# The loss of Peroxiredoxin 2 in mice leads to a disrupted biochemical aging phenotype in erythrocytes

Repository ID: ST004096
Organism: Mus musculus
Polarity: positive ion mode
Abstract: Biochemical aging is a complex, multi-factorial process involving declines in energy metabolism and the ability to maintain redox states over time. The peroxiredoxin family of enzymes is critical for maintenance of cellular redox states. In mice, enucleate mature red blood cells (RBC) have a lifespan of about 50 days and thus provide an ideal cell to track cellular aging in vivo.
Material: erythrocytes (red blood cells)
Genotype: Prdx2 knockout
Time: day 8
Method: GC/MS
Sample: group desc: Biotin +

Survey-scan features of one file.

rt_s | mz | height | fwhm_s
1010 | 269.1 | 7.5e4 | 1
1011 | 205.6 | 2.0e5 | 5
1011 | 145.9 | 9.2e4 | 5
1011 | 176.0 | 7.5e4 | 1
1011 | 356.3 | 6.1e4 | 1
1011 | 96.8 | 6.8e4 | 1
1012 | 132.7 | 1.0e5 | 3
1012 | 67.0 | 6.3e4 | 2
1012 | 342.1 | 1.9e5 | 4
1012 | 280.4 | 1.4e5 | 1
1012 | 162.8 | 8.0e4 | 1
1012 | 77.1 | 7.3e4 | 2
1012 | 221.7 | 6.4e4 | 1
1012 | 205.1 | 1.5e5 | 3
1012 | 131.2 | 7.3e4 | 2
1012 | 328.1 | 7.2e4 | 3
1013 | 219.1 | 7.5e4 | 2
1013 | 197.3 | 7.2e4 | 2
1013 | 148.1 | 1.5e5 | 5
1013 | 96.9 | 6.4e4 | 1
1013 | 178.1 | 6.0e4 | 1
1013 | 325.8 | 7.5e4 | 3
1013 | 144.8 | 6.7e4 | 2
1013 | 63.8 | 6.1e4 | 1
1014 | 327.0 | 1.7e5 | 15
1014 | 250.0 | 6.4e4 | 4
1014 | 248.8 | 6.3e4 | 1
1014 | 192.1 | 9.9e4 | 5
1014 | 355.4 | 9.7e4 | 4
1015 | 149.2 | 8.7e4 | 1
1015 | 204.9 | 1.1e5 | 2
1015 | 401.5 | 5.9e4 | 2
1016 | 342.3 | 1.2e5 | 2
1016 | 326.1 | 7.9e4 | 4
1016 | 278.8 | 6.5e4 | 3
1016 | 340.0 | 6.3e4 | 2
1016 | 78.2 | 7.8e4 | 2
1016 | 81.1 | 6.5e4 | 2
1016 | 221.2 | 1.8e5 | 7
1016 | 401.0 | 1.2e5 | 1
1016 | 280.0 | 9.3e4 | 1
1017 | 77.1 | 8.7e4 | 1
1017 | 190.2 | 5.9e4 | 3
1017 | 265.2 | 1.1e5 | 4
1017 | 176.1 | 7.2e4 | 1
1017 | 416.1 | 7.7e4 | 1
1018 | 205.8 | 2.4e5 | 2
1018 | 429.8 | 6.2e4 | 2
1018 | 96.9 | 1.0e5 | 1
1018 | 131.1 | 7.6e4 | 3
1018 | 194.1 | 6.0e4 | 2
1018 | 146.5 | 1.5e5 | 2
1018 | 264.3 | 9.1e4 | 2
1018 | 280.0 | 9.1e4 | 2
1018 | 194.7 | 8.8e4 | 2
1019 | 179.1 | 7.6e4 | 3
1019 | 115.1 | 6.8e4 | 1
1019 | 203.1 | 7.1e4 | 3
1019 | 329.2 | 6.1e4 | 2
1019 | 355.1 | 2.1e5 | 3
1019 | 431.0 | 8.0e4 | 1
1019 | 132.2 | 6.3e4 | 2
1020 | 264.9 | 1.0e5 | 2
1020 | 326.3 | 7.2e4 | 1
1020 | 339.7 | 6.8e4 | 3
1020 | 163.0 | 6.7e4 | 5
1020 | 399.0 | 6.4e4 | 1
1020 | 280.2 | 1.3e5 | 6
1020 | 357.0 | 8.4e4 | 1
1020 | 89.2 | 6.0e4 | 1
1020 | 205.0 | 1.7e5 | 2
1020 | 72.3 | 1.6e5 | 2
1021 | 204.2 | 7.0e4 | 5
1021 | 87.1 | 6.1e4 | 3
1021 | 356.2 | 8.2e4 | 2
1021 | 194.1 | 8.6e4 | 5
1021 | 268.1 | 7.9e4 | 1
1021 | 279.3 | 7.3e4 | 5
1021 | 95.3 | 6.7e4 | 4
1022 | 59.1 | 7.8e4 | 2
1022 | 326.2 | 6.7e4 | 3
1022 | 414.9 | 6.1e4 | 3
1023 | 72.1 | 1.4e5 | 1
1023 | 295.1 | 6.0e4 | 3
1023 | 429.2 | 1.6e5 | 11
1023 | 163.1 | 7.0e4 | 1
1023 | 203.2 | 6.4e4 | 1
1023 | 278.1 | 6.1e4 | 4
1023 | 197.2 | 7.3e4 | 3
1023 | 190.7 | 1.8e5 | 3
1023 | 340.4 | 1.2e5 | 2
1024 | 253.1 | 7.6e4 | 1
1024 | 103.0 | 7.0e4 | 2
1024 | 357.1 | 6.3e4 | 3
1024 | 204.0 | 6.3e4 | 1
1025 | 328.1 | 6.1e4 | 1
1025 | 324.3 | 6.3e4 | 2
1025 | 283.1 | 2.0e5 | 3
1025 | 431.1 | 9.7e4 | 3
1025 | 105.1 | 7.4e4 | 1
1025 | 339.1 | 6.8e4 | 2
1026 | 72.1 | 1.3e5 | 2
1026 | 339.4 | 6.2e4 | 2
1026 | 205.6 | 1.4e5 | 2
1026 | 356.2 | 8.3e4 | 1
1026 | 145.1 | 7.2e4 | 2
1027 | 340.6 | 2.6e5 | 3
1027 | 278.9 | 6.4e4 | 2
1027 | 355.9 | 7.5e4 | 1
1028 | 72.5 | 2.8e5 | 4
1028 | 190.6 | 1.6e5 | 2
1028 | 251.1 | 7.6e4 | 4
1028 | 117.1 | 7.1e4 | 2
1028 | 59.1 | 9.4e4 | 3
1029 | 221.2 | 1.5e5 | 10
1029 | 327.9 | 6.2e4 | 4
1029 | 77.2 | 6.0e4 | 3
1029 | 342.1 | 1.7e5 | 10
1029 | 340.1 | 8.9e4 | 2
1029 | 197.2 | 6.9e4 | 3
1029 | 205.0 | 1.8e5 | 3
1029 | 135.1 | 1.0e5 | 6
1029 | 177.3 | 8.7e4 | 3
1030 | 190.6 | 1.5e5 | 1
1030 | 268.1 | 7.0e4 | 3
1030 | 204.0 | 7.1e4 | 3
1030 | 325.0 | 1.9e5 | 3
1030 | 343.0 | 1.6e5 | 6
1030 | 134.3 | 9.1e4 | 1
1030 | 265.1 | 1.4e5 | 1
1030 | 266.2 | 8.3e4 | 2
1030 | 295.1 | 6.2e4 | 2
1031 | 356.2 | 9.7e4 | 4
1031 | 69.1 | 6.3e4 | 3
1031 | 204.5 | 1.2e5 | 1
1031 | 430.1 | 7.7e4 | 6
1032 | 177.1 | 9.5e4 | 2
1032 | 430.3 | 6.3e4 | 2
1032 | 132.7 | 1.3e5 | 4
1032 | 96.8 | 7.4e4 | 5
1032 | 75.2 | 1.1e5 | 2
1032 | 324.7 | 1.0e5 | 2
1033 | 204.8 | 1.3e5 | 1
1033 | 220.8 | 1.0e5 | 1
1033 | 339.4 | 1.1e5 | 2
1033 | 268.0 | 6.4e4 | 1
1034 | 210.1 | 7.8e4 | 3
1034 | 206.3 | 2.8e5 | 5
1034 | 96.2 | 1.1e5 | 3
1034 | 176.2 | 8.9e4 | 1
1034 | 87.2 | 7.5e4 | 1
1035 | 133.1 | 2.7e5 | 2
1035 | 253.1 | 7.9e4 | 2
1035 | 55.1 | 7.5e4 | 4
1035 | 194.1 | 7.0e4 | 4
1035 | 355.1 | 1.4e5 | 8
1035 | 415.4 | 6.2e4 | 2
1035 | 415.8 | 9.5e4 | 2
1035 | 197.2 | 6.9e4 | 3
1035 | 134.8 | 6.2e4 | 2
1035 | 66.9 | 7.5e4 | 1
1035 | 283.8 | 6.4e4 | 3
1035 | 279.3 | 6.1e4 | 1
1036 | 145.2 | 6.2e4 | 3
1036 | 97.1 | 6.1e4 | 2
1036 | 163.0 | 7.4e4 | 3
1036 | 190.3 | 6.0e4 | 5
1037 | 117.1 | 7.0e4 | 4
1037 | 131.3 | 6.5e4 | 1
1037 | 146.4 | 1.2e5 | 4
1037 | 342.1 | 1.5e5 | 12
1037 | 77.2 | 6.0e4 | 2
1037 | 204.2 | 7.8e4 | 7
1038 | 89.0 | 6.0e4 | 2
1038 | 177.0 | 1.0e5 | 6
1038 | 206.1 | 2.3e5 | 6
1038 | 430.1 | 1.1e5 | 1
1038 | 326.0 | 8.1e4 | 1
1038 | 87.2 | 6.0e4 | 2
1038 | 266.2 | 6.0e4 | 7
1039 | 103.1 | 7.3e4 | 2
1039 | 280.1 | 1.2e5 | 2
1039 | 268.2 | 6.7e4 | 2
1039 | 326.6 | 1.1e5 | 3
1039 | 178.5 | 7.0e4 | 1
1039 | 78.1 | 6.4e4 | 1
1040 | 192.1 | 1.3e5 | 2
1040 | 204.8 | 9.5e4 | 1
1040 | 326.0 | 7.8e4 | 1
1040 | 144.6 | 6.7e4 | 2
1040 | 401.1 | 6.9e4 | 1
1040 | 221.1 | 2.3e5 | 2
1040 | 194.2 | 7.8e4 | 6
1040 | 253.0 | 6.5e4 | 2
1040 | 266.8 | 1.6e5 | 2
1040 | 74.7 | 6.9e4 | 2
1040 | 202.5 | 6.0e4 | 2
1041 | 205.2 | 1.2e5 | 3
1041 | 72.0 | 1.1e5 | 1
1041 | 119.1 | 9.3e4 | 6
